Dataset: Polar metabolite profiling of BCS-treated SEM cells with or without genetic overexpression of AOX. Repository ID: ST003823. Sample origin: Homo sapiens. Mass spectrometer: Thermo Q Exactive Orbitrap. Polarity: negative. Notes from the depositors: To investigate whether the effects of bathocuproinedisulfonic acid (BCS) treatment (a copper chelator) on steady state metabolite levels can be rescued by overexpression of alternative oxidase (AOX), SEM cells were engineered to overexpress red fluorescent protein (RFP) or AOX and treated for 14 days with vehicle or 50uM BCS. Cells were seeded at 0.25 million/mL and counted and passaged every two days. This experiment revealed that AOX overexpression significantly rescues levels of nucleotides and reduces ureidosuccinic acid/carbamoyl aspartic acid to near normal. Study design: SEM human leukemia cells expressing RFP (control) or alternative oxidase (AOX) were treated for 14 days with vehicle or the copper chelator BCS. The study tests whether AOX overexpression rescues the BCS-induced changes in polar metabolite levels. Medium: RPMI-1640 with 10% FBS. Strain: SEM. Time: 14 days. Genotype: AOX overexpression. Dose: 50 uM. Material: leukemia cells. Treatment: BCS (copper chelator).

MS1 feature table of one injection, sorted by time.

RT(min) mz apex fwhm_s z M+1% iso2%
9.27 571.053 3.5e5 21 - - -
9.30 170.009 9.1e5 9 - - -
9.30 452.980 2.8e5 4 - - -
9.32 662.103 1.8e5 12 1 31 -
9.32 540.053 1.3e5 12 1 27 -
9.32 539.025 1.3e5 10 - - -
9.32 258.985 8.9e4 9 - - -
9.32 260.992 8.6e4 10 - - -
9.32 334.075 9.3e5 39 - - -
9.32 175.056 7.3e5 6 - - -
9.32 154.999 6.9e5 12 - - -
9.32 339.959 4.5e5 11 - - -
9.32 392.036 2.6e5 3 - - -
9.32 559.021 2.5e5 4 - - -
9.35 389.013 7.9e5 31 - - -
9.35 557.058 2.2e5 4 - - -
9.37 563.987 6.2e4 19 - - -
9.37 535.074 4.6e5 35 - - -
9.39 570.999 5.3e5 9 1 24 -
9.39 550.059 1.6e5 29 - - -
9.39 541.022 1.3e5 10 - - -
9.39 308.980 9.9e4 9 - - -
9.39 529.085 9.1e4 21 - - -
9.39 381.026 6.3e4 28 - - -
9.40 364.991 1.0e6 3 1 12 -
9.40 257.981 7.4e5 4 - - -
9.40 131.046 5.9e5 10 - - -
9.40 211.002 4.4e5 4 - - -
9.40 501.216 2.2e5 4 1 10 -
9.40 551.068 2.0e5 18 - - -
9.40 426.936 1.8e5 4 - - -
9.42 175.044 5.7e5 4 - - -
9.42 136.033 3.7e5 7 - - -
9.42 321.046 2.1e5 21 - - -
9.42 277.144 2.0e5 4 - - -
9.42 543.059 2.0e5 10 - - -
9.42 362.051 1.5e5 6 - - -
9.42 542.063 1.5e5 4 - - -
9.45 396.960 1.3e6 3 1 19 -
9.45 277.056 7.2e5 9 - - -
9.45 386.066 5.9e5 21 - - -
9.45 390.036 5.3e5 18 - - -
9.45 174.998 4.2e5 7 - - -
9.45 248.973 3.5e5 164 - - -
9.45 349.041 2.7e5 27 - - -
9.45 275.013 1.9e5 28 - - -
9.45 122.025 1.8e5 95 - - -
9.45 460.077 1.4e5 3 - - -
9.45 407.064 1.4e5 12 - - -
9.45 259.985 1.2e5 12 - - -
9.45 366.988 1.1e5 9 - - -
9.47 188.056 7.2e5 9 - - -
9.47 201.021 4.2e5 13 - - -
9.47 161.046 3.2e5 7 - - -
9.47 197.006 3.0e5 6 - - -
9.47 327.033 2.2e5 9 - - -
9.47 353.009 2.1e5 9 1 8 -
9.47 208.986 1.8e5 9 - - -
9.47 408.006 1.8e5 7 - - -
9.47 461.074 1.4e5 12 1 15 -
9.47 135.971 1.3e5 6 - - -
9.47 627.984 1.1e5 6 1 10 -
9.47 595.011 1.1e5 9 1 49 -
9.47 507.079 1.0e5 4 - - -
9.47 233.030 8.5e4 4 - - -
9.47 322.980 8.1e4 4 - - -
9.47 289.029 7.6e4 4 - - -
9.47 563.949 7.3e4 15 - - -
9.47 273.092 7.0e4 6 - - -
9.49 392.052 6.2e5 18 - - -
9.49 254.991 3.0e5 6 - - -
9.49 361.022 2.5e5 10 - - -
9.49 409.008 1.7e5 16 - - -
9.49 682.132 1.6e5 12 - - -
9.50 332.076 4.7e5 42 1 12 -
9.50 408.060 4.6e5 9 1 14 -
9.50 305.051 3.6e5 22 - - -
9.50 190.036 3.2e5 36 - - -
9.50 278.998 2.5e5 14 1 6 -
9.50 175.091 2.5e5 4 - - -
9.50 149.046 2.3e5 10 - - -
9.50 389.034 1.8e5 12 - - -
9.50 347.043 1.5e5 14 - - -
9.50 387.067 1.4e5 24 - - -
9.50 130.014 1.3e5 24 - - -
9.50 137.036 1.3e5 33 - - -
9.50 453.014 9.5e4 14 - - -
9.50 418.980 9.5e4 10 - - -
9.50 505.063 9.4e4 4 - - -
9.50 545.081 8.0e4 12 - - -
9.50 249.061 7.8e4 9 - - -
9.50 315.012 6.4e4 6 - - -
9.50 345.059 6.3e4 16 - - -
9.50 231.062 6.2e4 10 - - -
9.52 88.004 3.7e5 94 - - -
9.52 589.025 1.9e5 8 - - -
9.52 169.016 1.4e5 40 - - -
9.52 471.025 1.3e5 14 - - -
9.52 262.018 1.3e5 9 - - -
9.52 407.044 1.0e5 9 - - -
9.52 127.076 1.0e5 34 - - -
9.52 246.023 9.0e4 24 - - -
9.52 425.038 8.8e4 9 - - -
9.52 143.035 7.7e4 9 - - -
9.52 311.014 7.7e4 9 - - -
9.52 245.039 7.3e4 6 - - -
9.52 297.883 6.6e4 4 - - -
9.52 337.012 6.6e4 31 - - -
9.52 349.059 6.4e4 15 - - -
9.52 344.979 6.0e4 6 - - -
9.52 295.885 5.8e4 4 - - -
9.52 88.040 5.7e4 9 - - -
9.55 126.020 1.1e5 9 - - -
9.55 169.087 8.2e4 7 - - -
9.55 395.053 7.8e4 18 - - -
9.55 265.020 7.4e4 9 - - -
9.55 337.041 7.2e4 30 - - -
9.55 189.041 6.9e4 6 - - -
9.55 223.046 6.7e4 4 - - -
9.55 402.048 5.9e4 16 - - -
9.55 405.029 5.6e4 8 - - -
9.57 306.055 6.6e4 15 - - -
9.57 98.967 2.1e5 78 - - -
9.57 108.042 2.0e5 9 - - -
9.57 339.057 1.4e5 21 1 12 -
9.57 353.053 1.3e5 15 - - -
9.57 237.124 1.3e5 35 - - -
9.57 157.051 1.1e5 34 - - -
9.57 363.038 8.7e4 12 - - -
9.57 187.061 8.0e4 24 - - -
9.57 683.135 6.4e4 9 - - -
9.57 360.026 6.3e4 15 - - -
9.57 117.056 6.1e4 15 - - -
9.57 391.067 6.0e4 6 - - -
9.57 278.002 5.5e4 16 - - -
9.60 119.035 5.4e5 52 - - -
9.60 104.035 3.9e5 12 - - -
9.60 165.019 3.4e5 510 - - -
9.60 77.028 1.1e5 9 - - -
9.60 148.994 9.2e4 33 - - -
9.60 275.092 8.8e4 29 - - -
9.60 298.047 7.0e4 18 - - -
9.60 247.046 7.0e4 20 - - -
9.60 330.980 5.8e4 10 - - -
9.62 306.985 1.1e6 4 1 13 -
9.62 257.981 7.2e5 3 1 14 20
9.62 570.999 3.7e5 4 1 23 -
9.62 365.994 1.5e5 4 - - -
9.62 260.992 9.4e4 7 - - -
9.62 539.025 8.3e4 4 - - -
9.62 366.989 7.7e4 4 - - -
9.62 274.000 7.2e4 4 - - -
9.62 344.060 4.2e5 9 1 17 -
9.62 74.025 4.1e5 13 - - -
9.62 377.042 1.2e5 19 1 10 -
9.62 157.014 1.2e5 10 - - -
9.62 319.048 1.1e5 15 - - -
9.62 185.969 1.1e5 30 - - -
9.62 201.981 1.0e5 36 - - -
9.62 319.078 7.3e4 7 - - -
9.62 412.045 6.2e4 6 - - -
9.62 183.102 6.1e4 15 - - -
9.62 138.014 5.8e4 10 - - -
9.65 315.081 7.3e5 7 1 10 -
9.65 168.028 6.8e5 10 - - -
9.65 366.068 1.8e5 15 - - -
9.65 337.063 1.3e5 4 - - -
9.65 390.997 1.1e5 8 - - -
9.65 331.047 9.8e4 9 - - -
9.65 111.020 8.7e4 7 - - -
9.65 372.971 8.1e4 6 - - -
9.65 321.095 8.1e4 9 - - -
9.65 344.048 7.6e4 7 - - -
9.65 294.993 7.6e4 10 - - -
9.65 316.065 7.4e4 6 - - -
9.65 269.248 7.1e4 31 - - -
9.65 331.055 6.9e4 4 - - -
9.65 335.079 6.9e4 49 - - -
9.65 378.065 6.8e4 7 - - -
9.65 298.053 6.7e4 3 - - -
9.65 99.045 6.3e4 22 - - -
9.66 390.080 1.5e5 9 1 12 -
9.66 294.083 1.0e5 11 - - -
9.67 214.048 1.3e6 9 - - -
9.67 102.056 9.7e5 10 - - -
9.67 71.014 3.8e5 6 - - -
9.67 323.062 2.6e5 21 - - -
9.67 175.085 2.2e5 10 - - -
9.67 147.043 2.0e5 10 - - -
9.67 286.919 1.9e5 172 - - -
9.67 535.026 1.7e5 22 1 31 -
9.67 185.155 1.6e5 25 - - -
9.67 232.082 1.2e5 9 - - -
9.67 372.038 1.1e5 9 - - -
9.67 249.149 1.1e5 74 - - -
9.67 425.003 1.1e5 6 - - -
9.67 276.072 1.0e5 9 - - -
9.67 366.042 9.1e4 9 - - -
9.67 144.111 9.0e4 71 - - -
9.67 186.026 8.1e4 6 - - -
9.67 228.997 7.3e4 13 - - -
9.67 242.176 6.9e4 76 - - -
9.67 100.986 6.8e4 15 - - -
9.67 356.976 6.2e4 13 - - -
9.67 227.021 5.6e4 4 - - -
9.69 232.946 7.0e4 11 - - -
9.69 146.040 3.1e5 10 - - -
9.69 186.953 1.0e5 15 - - -
9.69 173.082 8.4e4 31 - - -
9.69 174.013 8.0e4 18 - - -
9.69 380.047 7.7e4 21 - - -
9.69 86.025 7.7e4 18 - - -
9.69 184.001 7.5e4 9 - - -
9.69 321.001 7.3e4 14 - - -
9.69 163.113 6.6e4 18 - - -
9.69 409.098 6.6e4 15 - - -
9.69 227.129 6.4e4 4 - - -
9.69 399.980 6.0e4 4 - - -
9.72 136.040 2.3e5 22 - - -
9.72 187.098 1.4e5 25 - - -
9.72 185.118 8.7e4 86 - - -
9.72 275.040 7.0e4 10 - - -
9.72 135.986 6.9e4 7 - - -
9.74 435.078 5.9e5 15 1 19 -
9.74 350.073 1.4e5 9 - - -
9.74 261.073 1.1e5 10 - - -
9.74 213.981 5.5e5 33 - - -
9.74 78.959 5.5e5 6 - - -
9.74 130.051 3.8e5 12 - - -
9.74 71.014 3.7e5 7 - - -
9.74 329.112 2.2e5 7 - - -
9.74 114.019 1.6e5 16 - - -
9.74 197.995 1.5e5 21 - - -
9.74 98.025 1.5e5 166 - - -
9.74 320.062 1.2e5 18 - - -
9.74 229.958 1.1e5 24 - - -
9.74 118.041 8.4e4 42 - - -
9.77 154.027 6.9e5 13 - - -
9.77 156.030 7.8e4 10 - - -
9.77 100.040 5.7e4 13 - - -
9.79 168.043 8.5e5 13 - - -
9.79 174.964 1.5e5 15 - - -
9.79 159.030 8.1e4 12 - - -
9.79 211.001 8.0e4 12 - - -
9.79 131.082 7.2e4 9 - - -
9.79 113.061 6.0e4 9 - - -
9.79 437.083 5.9e4 6 - - -
9.79 112.999 5.7e4 15 - - -
9.81 351.057 6.7e5 3 1 20 -
9.81 364.991 6.3e5 3 1 16 10
9.81 257.981 4.2e5 3 1 16 23
9.81 534.122 3.6e5 3 1 14 -
9.81 358.046 2.3e5 3 - - -
9.81 570.998 1.3e5 4 - - -
9.81 373.039 1.3e5 3 - - -
9.81 358.091 1.1e5 4 - - -
9.82 359.043 1.0e6 3 1 10 -
9.82 122.985 3.9e5 13 - - -
9.82 550.116 2.5e5 12 1 25 -
9.82 134.047 2.3e5 15 - - -
9.82 280.035 2.2e5 9 - - -
9.82 218.035 2.0e5 10 - - -
9.82 242.080 1.8e5 12 - - -
9.82 228.064 1.3e5 9 - - -
9.82 95.962 1.2e5 12 - - -
9.82 88.040 1.1e5 18 - - -
9.82 116.007 1.0e5 9 - - -
9.82 220.032 8.5e4 7 - - -
9.82 337.094 8.4e4 9 - - -
9.82 197.007 8.1e4 6 - - -
9.82 167.035 7.7e4 6 - - -
9.82 127.040 5.6e4 10 - - -
9.82 312.085 5.6e4 13 - - -
9.82 170.995 5.5e4 10 - - -
9.84 152.012 2.5e5 12 - - -
9.84 733.186 7.0e4 9 - - -
9.84 226.048 6.9e4 3 - - -
9.84 141.092 6.6e4 13 - - -
9.84 303.045 5.9e4 10 - - -
9.87 191.010 1.0e5 7 - - -
9.87 184.038 9.7e4 12 - - -
9.87 269.212 7.6e4 10 - - -
9.87 749.184 6.9e4 9 - - -
9.87 81.046 6.5e4 12 - - -
9.87 126.019 6.0e4 16 - - -
9.87 173.045 5.6e4 10 - - -
9.87 138.014 5.5e4 9 - - -
9.89 71.014 3.9e5 6 - - -
9.89 374.086 2.3e5 18 1 16 -
9.89 300.049 8.8e4 10 - - -
9.91 689.128 1.0e5 9 - - -
9.91 364.069 6.1e4 10 - - -
9.92 108.003 1.6e5 31 - - -
9.92 308.068 1.1e5 12 - - -
9.92 392.095 1.1e5 21 - - -
9.92 125.024 7.9e4 12 - - -
9.92 143.035 7.7e4 16 - - -
9.92 109.040 7.6e4 24 - - -
9.92 197.912 6.8e4 25 - - -
9.92 249.061 6.8e4 12 - - -
9.92 164.035 6.5e4 30 - - -
9.94 525.036 2.2e5 13 - - -
9.94 392.058 1.0e5 6 - - -
9.94 319.039 5.8e4 11 - - -
9.94 101.024 1.3e6 16 - - -
9.94 686.125 5.4e5 10 1 28 -
9.94 197.977 1.7e5 19 - - -
9.94 197.996 1.6e5 19 - - -
9.94 473.080 1.4e5 13 - - -
9.94 154.003 1.1e5 13 - - -
9.94 153.990 1.1e5 18 - - -
9.94 267.072 7.3e4 9 - - -
9.94 509.057 6.9e4 9 - - -
9.94 341.975 6.2e4 12 - - -
9.94 142.051 5.7e4 6 - - -
9.97 307.064 1.3e6 10 - - -
9.97 71.014 4.1e5 4 - - -
9.97 697.054 1.0e5 7 1 25 -
9.97 197.057 9.8e4 10 - - -
9.97 154.995 8.8e4 7 - - -
9.97 858.139 8.5e4 6 - - -
9.97 154.002 8.0e4 9 - - -
9.97 198.060 8.0e4 42 - - -
9.97 717.066 7.9e4 9 - - -
9.97 236.036 7.3e4 4 - - -
9.97 309.060 6.8e4 8 - - -
9.97 393.037 6.8e4 7 - - -
9.99 675.073 2.8e5 7 1 28 14
9.99 678.076 7.2e4 9 - - -
9.99 193.035 1.1e5 19 - - -
9.99 343.019 9.0e4 10 - - -
9.99 354.073 7.8e4 9 - - -
9.99 489.075 7.4e4 9 - - -
9.99 86.033 7.1e4 6 - - -
9.99 125.006 6.1e4 9 - - -
9.99 398.058 5.9e4 16 - - -
9.99 526.039 5.6e4 15 - - -
10.01 363.033 1.2e6 9 1 12 -
10.01 502.992 9.8e4 12 - - -
10.02 251.024 2.3e5 12 - - -
10.02 546.098 1.1e5 9 - - -
10.02 153.990 9.0e4 6 - - -
10.02 275.041 6.5e4 16 - - -
10.02 241.145 6.1e4 4 - - -
10.04 381.044 7.0e5 10 1 11 -
10.04 385.015 6.6e4 9 - - -
10.04 475.066 6.7e5 15 1 24 6
10.04 305.051 2.3e5 7 - - -
10.04 163.113 9.6e4 9 - - -
10.04 446.033 8.2e4 7 - - -
10.04 189.004 6.5e4 6 - - -
10.04 84.009 6.4e4 22 - - -
10.04 156.001 6.4e4 10 - - -
10.04 100.987 6.2e4 6 - - -
10.04 124.040 5.6e4 9 - - -
10.06 431.076 8.7e5 16 1 20 4
10.07 146.046 1.1e6 6 - - -
10.07 364.991 9.4e5 4 1 12 9
10.07 152.989 7.5e5 110 - - -
10.07 374.041 6.5e5 4 - - -
10.07 218.030 5.5e5 48 - - -
10.07 392.051 5.4e5 6 - - -
10.07 347.041 5.1e5 13 - - -
10.07 217.016 3.1e5 21 - - -
10.07 127.999 2.9e5 46 - - -
10.07 174.041 2.0e5 6 - - -
10.07 550.117 1.8e5 4 - - -
10.07 413.066 1.7e5 15 - - -
10.07 172.958 1.6e5 9 - - -
10.07 129.024 1.4e5 6 - - -
10.07 426.069 1.4e5 9 - - -
10.07 116.983 1.1e5 42 - - -
10.07 382.080 1.0e5 16 - - -
10.07 585.076 8.7e4 4 - - -
10.07 566.979 8.7e4 4 - - -
10.07 436.054 8.6e4 6 - - -
10.07 441.069 8.3e4 11 - - -
10.07 583.024 7.3e4 4 - - -
10.07 457.056 7.3e4 15 - - -
10.07 327.033 6.3e4 4 - - -
10.07 406.008 5.9e4 4 - - -
10.07 229.976 5.8e4 7 - - -
10.07 511.074 5.7e4 12 - - -
10.07 586.991 5.6e4 7 - - -
10.09 257.981 1.0e6 4 1 14 17
10.09 306.985 8.9e5 4 1 12 11
10.09 339.057 1.7e5 12 - - -
10.09 349.041 8.6e4 4 - - -
10.09 260.992 6.2e4 6 - - -
10.09 471.025 5.9e4 7 - - -
10.09 164.056 8.8e5 19 1 7 -
10.09 351.057 7.7e5 3 - - -
10.09 136.040 2.2e5 492 - - -
10.09 138.986 2.2e5 7 - - -
10.09 201.021 1.4e5 6 - - -
10.09 568.129 1.3e5 4 - - -
10.09 116.035 1.1e5 164 - - -
10.09 350.975 1.0e5 5 - - -
10.09 72.993 1.0e5 15 - - -
10.09 146.983 1.0e5 19 - - -
